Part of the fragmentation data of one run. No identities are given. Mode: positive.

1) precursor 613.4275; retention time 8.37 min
327.227 [13]
328.229 [15]
438.098 [4]
595.549 [9]
611.371 [4]
611.429 [4]
613.428 [100]

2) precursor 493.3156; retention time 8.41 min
362.189 [10]
418.254 [4]
459.345 [4]
473.358 [11]
474.359 [4]
491.362 [10]
493.312 [100]

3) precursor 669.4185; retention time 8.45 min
668.409 [5]
669.416 [100]

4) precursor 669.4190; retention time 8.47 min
128.952 [3]
669.416 [100]

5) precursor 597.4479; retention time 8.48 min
341.308 [3]
443.344 [3]
595.547 [7]
597.443 [100]

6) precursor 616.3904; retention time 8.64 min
177.113 [11]
291.938 [12]
331.961 [16]
393.977 [21]
413.978 [14]
415.975 [18]
456.002 [9]
457.981 [9]
475.991 [12]
477.989 [19]
540.011 [100]
558.025 [21]
613.458 [11]
616.391 [56]

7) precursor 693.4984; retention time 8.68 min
147.082 [2]
177.112 [3]
278.220 [2]
625.387 [3]
660.414 [2]
676.571 [2]
689.955 [2]
690.427 [14]
690.925 [12]
691.428 [8]
691.929 [3]
693.494 [100]

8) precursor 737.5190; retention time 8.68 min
121.066 [3]
177.115 [4]
233.185 [5]
277.219 [3]
306.281 [10]
409.262 [3]
734.449 [4]
734.506 [3]
735.446 [4]
735.510 [3]
737.521 [100]

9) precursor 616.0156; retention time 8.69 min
133.085 [32]
195.038 [18]
277.216 [19]
351.964 [17]
407.206 [27]
415.974 [17]
429.313 [19]
451.234 [30]
477.994 [19]
540.008 [55]
558.020 [32]
613.447 [16]
616.017 [100]

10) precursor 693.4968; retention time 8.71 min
133.087 [3]
147.080 [3]
226.255 [3]
233.187 [4]
355.268 [3]
690.428 [11]
690.930 [4]
693.497 [100]

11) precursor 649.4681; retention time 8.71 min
128.956 [2]
133.087 [2]
226.257 [2]
254.213 [3]
262.262 [2]
264.273 [2]
268.274 [2]
645.912 [2]
646.403 [20]
646.901 [12]
647.404 [3]
647.466 [2]
647.909 [2]
649.471 [100]

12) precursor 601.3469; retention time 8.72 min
133.086 [45]
233.193 [55]
363.177 [33]
419.227 [34]
599.395 [35]
601.340 [100]

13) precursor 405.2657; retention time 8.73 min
293.138 [10]
405.266 [100]

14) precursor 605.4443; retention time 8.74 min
89.063 [2]
156.077 [2]
254.211 [2]
277.218 [2]
298.245 [4]
469.368 [2]
602.028 [2]
602.378 [9]
602.879 [6]
603.387 [4]
605.445 [100]

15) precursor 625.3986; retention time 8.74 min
477.994 [4]
540.012 [11]
558.021 [4]
622.035 [100]
623.037 [26]
625.398 [8]

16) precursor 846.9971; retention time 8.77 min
89.061 [3]
277.219 [7]
278.223 [3]
637.362 [3]
666.640 [4]
684.654 [3]
802.979 [4]
811.559 [5]
814.494 [4]
814.989 [4]
844.007 [4]
844.512 [7]
845.018 [3]
846.995 [100]

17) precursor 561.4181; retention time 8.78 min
184.893 [4]
233.195 [4]
298.237 [4]
558.346 [7]
558.844 [6]
559.132 [8]
559.520 [4]
561.417 [100]

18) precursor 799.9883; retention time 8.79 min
133.087 [40]
147.082 [42]
191.109 [20]
233.192 [100]
277.220 [82]
363.186 [23]
451.235 [20]
669.419 [22]
713.453 [35]
757.483 [49]
758.482 [20]
770.470 [38]
770.986 [31]
799.990 [79]

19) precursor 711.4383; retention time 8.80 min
149.097 [2]
177.116 [2]
233.192 [3]
234.195 [2]
277.219 [4]
355.214 [2]
355.264 [2]
567.544 [2]
681.921 [1]
694.578 [3]
708.959 [4]
711.438 [100]

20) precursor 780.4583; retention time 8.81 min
121.066 [2]
133.088 [2]
233.193 [4]
277.219 [4]
451.237 [1]
669.424 [2]
713.456 [3]
748.468 [2]
748.975 [2]
757.480 [4]
758.484 [2]
777.977 [4]
778.476 [4]
780.457 [100]

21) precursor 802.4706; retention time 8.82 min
89.061 [2]
133.089 [2]
147.082 [2]
233.192 [6]
277.220 [5]
451.242 [2]
537.349 [3]
713.456 [2]
757.482 [3]
758.943 [2]
770.979 [3]
799.989 [5]
800.491 [4]
802.471 [100]

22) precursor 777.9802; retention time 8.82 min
121.067 [23]
133.087 [42]
147.083 [19]
165.094 [29]
233.193 [100]
277.220 [90]
669.423 [31]
713.456 [47]
714.458 [19]
748.474 [31]
748.974 [28]
757.479 [54]
758.483 [35]
777.980 [58]

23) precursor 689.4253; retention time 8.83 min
121.066 [3]
133.088 [2]
177.126 [2]
233.192 [6]
277.223 [3]
311.186 [2]
333.197 [2]
355.268 [2]
399.242 [2]
407.204 [3]
633.164 [3]
634.156 [3]
686.947 [2]
689.425 [100]

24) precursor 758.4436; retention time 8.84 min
165.093 [1]
233.193 [6]
277.220 [4]
407.210 [1]
451.238 [1]
625.405 [1]
669.427 [2]
713.453 [4]
714.458 [2]
726.461 [2]
726.963 [2]
755.966 [3]
756.466 [3]
758.444 [100]

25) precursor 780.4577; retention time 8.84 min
133.088 [3]
147.083 [2]
233.194 [5]
277.221 [6]
713.455 [3]
736.928 [3]
748.465 [3]
748.965 [2]
757.480 [4]
758.488 [2]
777.549 [2]
777.984 [4]
778.480 [3]
780.456 [100]

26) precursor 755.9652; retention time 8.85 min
121.067 [33]
133.089 [22]
147.082 [24]
165.093 [24]
233.193 [100]
277.220 [78]
407.207 [21]
625.402 [26]
669.429 [31]
713.457 [65]
714.461 [33]
726.455 [38]
726.962 [30]
755.963 [67]

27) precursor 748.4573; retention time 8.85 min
121.067 [6]
133.089 [9]
147.083 [6]
165.092 [6]
233.194 [12]
234.192 [5]
277.219 [15]
357.284 [20]
358.287 [8]
407.209 [5]
744.916 [9]
745.417 [7]
746.419 [5]
748.457 [100]

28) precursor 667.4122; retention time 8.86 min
121.066 [2]
133.087 [1]
163.114 [1]
165.091 [2]
233.191 [2]
277.218 [5]
294.204 [1]
333.203 [2]
355.214 [2]
407.210 [1]
523.525 [2]
524.509 [3]
665.443 [2]
667.413 [100]

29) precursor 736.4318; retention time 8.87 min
121.066 [2]
165.093 [1]
233.193 [6]
234.198 [1]
277.219 [4]
625.406 [1]
669.430 [4]
704.444 [2]
704.949 [1]
713.455 [4]
714.459 [2]
733.952 [2]
734.458 [2]
736.431 [100]

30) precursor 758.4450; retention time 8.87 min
121.066 [2]
133.089 [2]
165.094 [2]
233.192 [5]
277.220 [3]
549.313 [2]
669.431 [3]
713.459 [3]
714.425 [2]
726.450 [4]
726.956 [4]
755.964 [2]
756.464 [3]
758.445 [100]

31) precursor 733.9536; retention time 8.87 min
121.066 [20]
133.089 [27]
147.082 [20]
233.193 [100]
277.220 [84]
407.210 [24]
625.402 [27]
669.431 [50]
670.431 [23]
704.443 [34]
704.941 [19]
713.456 [79]
714.461 [27]
733.953 [34]

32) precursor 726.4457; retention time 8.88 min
121.069 [5]
165.096 [4]
233.193 [18]
277.221 [9]
278.222 [4]
357.281 [4]
412.290 [5]
451.233 [4]
495.263 [4]
713.452 [10]
714.468 [4]
722.907 [5]
723.908 [4]
726.445 [100]

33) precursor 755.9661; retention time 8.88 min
117.094 [14]
133.088 [40]
233.193 [48]
234.197 [14]
277.222 [34]
669.422 [31]
713.459 [21]
714.417 [100]
714.923 [85]
715.421 [47]
715.953 [13]
726.449 [17]
726.958 [20]
755.965 [19]

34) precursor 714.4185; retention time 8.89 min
147.083 [1]
165.092 [1]
233.193 [4]
277.220 [3]
407.209 [1]
451.238 [1]
581.377 [1]
625.402 [2]
669.427 [4]
670.431 [1]
682.428 [2]
682.932 [1]
712.441 [1]
714.419 [100]

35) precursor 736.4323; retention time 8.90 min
133.087 [3]
233.194 [5]
277.221 [5]
407.205 [2]
625.405 [2]
669.437 [3]
692.398 [2]
704.435 [4]
705.444 [2]
713.455 [6]
714.461 [2]
733.952 [3]
734.452 [3]
736.432 [100]

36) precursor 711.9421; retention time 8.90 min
121.067 [41]
133.089 [31]
147.082 [27]
165.094 [22]
233.194 [100]
277.221 [86]
278.225 [25]
451.239 [25]
625.402 [37]
669.428 [65]
670.435 [30]
682.434 [40]
682.931 [27]
711.941 [42]

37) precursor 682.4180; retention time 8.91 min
121.067 [3]
147.083 [1]
165.092 [2]
233.194 [4]
234.197 [2]
277.219 [5]
407.209 [3]
451.238 [2]
495.264 [2]
625.402 [2]
669.430 [3]
679.937 [1]
680.440 [1]
682.419 [100]

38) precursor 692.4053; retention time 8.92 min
121.067 [2]
133.088 [1]
147.083 [2]
233.194 [5]
277.221 [3]
451.241 [1]
581.377 [2]
625.403 [3]
660.421 [2]
660.924 [1]
669.430 [5]
670.434 [2]
690.427 [1]
692.405 [100]

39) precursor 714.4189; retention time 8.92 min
165.095 [1]
233.195 [8]
277.221 [4]
625.404 [3]
669.428 [4]
670.396 [2]
670.428 [2]
682.430 [2]
682.923 [2]
683.430 [1]
694.589 [2]
711.937 [1]
712.443 [2]
714.418 [100]

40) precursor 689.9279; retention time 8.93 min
121.066 [27]
133.089 [21]
147.082 [21]
165.093 [23]
233.194 [100]
277.221 [66]
407.208 [21]
451.240 [19]
537.349 [22]
625.403 [48]
626.407 [19]
660.418 [28]
669.431 [74]
670.432 [31]

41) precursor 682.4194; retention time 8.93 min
89.061 [4]
121.068 [4]
133.089 [4]
147.083 [4]
165.092 [3]
233.195 [12]
277.224 [6]
278.223 [3]
407.211 [6]
451.237 [4]
669.427 [6]
670.436 [5]
679.377 [4]
682.419 [100]

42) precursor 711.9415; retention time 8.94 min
121.067 [35]
233.195 [84]
277.222 [100]
625.399 [30]
651.393 [28]
669.426 [80]
670.389 [88]
670.895 [43]
671.395 [38]
682.436 [55]
682.923 [32]
683.430 [26]
694.591 [31]
711.938 [34]

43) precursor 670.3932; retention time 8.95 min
121.067 [2]
147.083 [1]
165.095 [1]
233.195 [4]
277.222 [3]
451.237 [1]
493.323 [1]
537.350 [1]
581.377 [2]
625.404 [4]
626.409 [1]
638.410 [1]
638.908 [1]
670.393 [100]

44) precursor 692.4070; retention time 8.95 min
121.068 [1]
133.090 [2]
147.084 [2]
233.196 [4]
234.197 [1]
277.219 [3]
355.268 [3]
581.375 [1]
625.408 [3]
660.418 [3]
660.909 [1]
669.427 [3]
670.435 [2]
692.406 [100]

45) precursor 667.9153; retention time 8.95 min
121.068 [33]
147.082 [28]
233.195 [100]
277.220 [60]
407.213 [22]
451.238 [16]
537.345 [20]
581.376 [40]
582.374 [15]
625.402 [64]
626.410 [24]
638.407 [31]
638.909 [22]
667.911 [16]

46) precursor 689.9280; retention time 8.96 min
121.068 [31]
133.089 [31]
165.094 [32]
233.194 [100]
258.017 [43]
277.221 [83]
355.269 [96]
581.390 [23]
625.404 [31]
648.379 [30]
648.890 [29]
669.435 [48]
670.426 [38]
689.929 [31]

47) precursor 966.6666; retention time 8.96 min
254.215 [4]
255.216 [1]
277.220 [1]
298.244 [1]
299.247 [1]
648.373 [1]
670.392 [2]
670.895 [1]
692.403 [1]
945.681 [3]
962.624 [2]
963.625 [1]
964.636 [1]
966.667 [100]

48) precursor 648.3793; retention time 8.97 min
121.068 [2]
147.082 [2]
233.195 [4]
277.221 [3]
407.211 [1]
449.294 [1]
493.321 [2]
537.348 [2]
581.375 [3]
616.393 [1]
616.899 [1]
625.404 [5]
626.404 [2]
648.379 [100]

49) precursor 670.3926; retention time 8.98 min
147.082 [1]
165.093 [1]
233.193 [4]
277.219 [3]
278.225 [1]
449.293 [1]
537.351 [1]
581.375 [2]
625.403 [4]
626.406 [2]
638.403 [2]
638.901 [1]
651.420 [1]
670.392 [100]

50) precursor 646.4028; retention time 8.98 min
121.067 [37]
133.090 [17]
147.083 [20]
165.093 [18]
233.194 [100]
277.220 [65]
451.241 [18]
493.323 [28]
537.350 [39]
581.378 [51]
616.392 [25]
616.895 [19]
625.403 [95]
626.405 [36]

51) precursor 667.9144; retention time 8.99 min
121.066 [26]
133.088 [33]
147.082 [50]
233.193 [100]
240.274 [28]
277.222 [83]
451.241 [30]
524.513 [44]
537.353 [40]
581.376 [50]
625.405 [94]
626.404 [29]
638.400 [39]
638.899 [44]

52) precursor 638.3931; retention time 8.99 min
121.067 [6]
131.068 [2]
149.099 [2]
233.194 [6]
234.201 [3]
277.222 [8]
407.213 [5]
451.242 [2]
582.387 [3]
625.406 [11]
626.413 [3]
635.915 [2]
636.160 [4]
638.392 [100]

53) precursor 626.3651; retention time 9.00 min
121.066 [1]
233.193 [4]
277.219 [3]
449.297 [1]
493.322 [2]
537.350 [2]
541.021 [1]
581.377 [3]
582.377 [1]
594.882 [1]
607.395 [1]
623.042 [8]
624.044 [2]
626.365 [100]

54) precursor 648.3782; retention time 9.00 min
121.067 [2]
133.088 [1]
147.083 [2]
233.194 [5]
277.219 [4]
278.223 [1]
537.347 [1]
581.378 [3]
582.375 [1]
616.379 [2]
616.892 [1]
625.403 [3]
626.406 [2]
648.378 [100]

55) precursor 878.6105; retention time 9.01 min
254.215 [2]
255.218 [1]
858.636 [1]
878.611 [100]

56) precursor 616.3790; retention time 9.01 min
89.062 [4]
147.083 [3]
233.193 [6]
277.218 [6]
393.976 [6]
407.213 [6]
413.985 [5]
455.996 [4]
476.003 [6]
477.997 [7]
540.014 [21]
558.026 [5]
581.377 [5]
616.379 [100]

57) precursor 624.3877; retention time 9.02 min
477.996 [3]
540.015 [10]
558.025 [3]
622.039 [100]

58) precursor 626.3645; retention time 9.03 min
121.067 [3]
233.195 [3]
277.222 [2]
407.214 [2]
449.295 [2]
493.322 [2]
537.348 [3]
541.016 [2]
581.377 [4]
594.378 [1]
594.878 [1]
623.040 [23]
624.045 [5]
626.364 [100]

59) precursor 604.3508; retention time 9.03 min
121.066 [1]
147.084 [1]
233.193 [4]
234.197 [1]
277.219 [2]
449.294 [2]
450.299 [1]
493.320 [3]
494.325 [1]
537.349 [3]
572.375 [1]
581.375 [5]
582.377 [2]
604.350 [100]

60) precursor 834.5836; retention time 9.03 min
254.215 [1]
255.219 [1]
834.583 [100]

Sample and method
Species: Homo sapiens
MS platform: maXis
Preparation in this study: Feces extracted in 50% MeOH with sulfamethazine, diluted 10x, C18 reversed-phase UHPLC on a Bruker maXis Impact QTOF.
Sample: treatment: with buffer; extract: 50% methanol; method: C18 RP-UHPLC, Bruker maXis Impact; clinical group: HIV infection with opioid and methamphetamine addiction; material: feces
Project: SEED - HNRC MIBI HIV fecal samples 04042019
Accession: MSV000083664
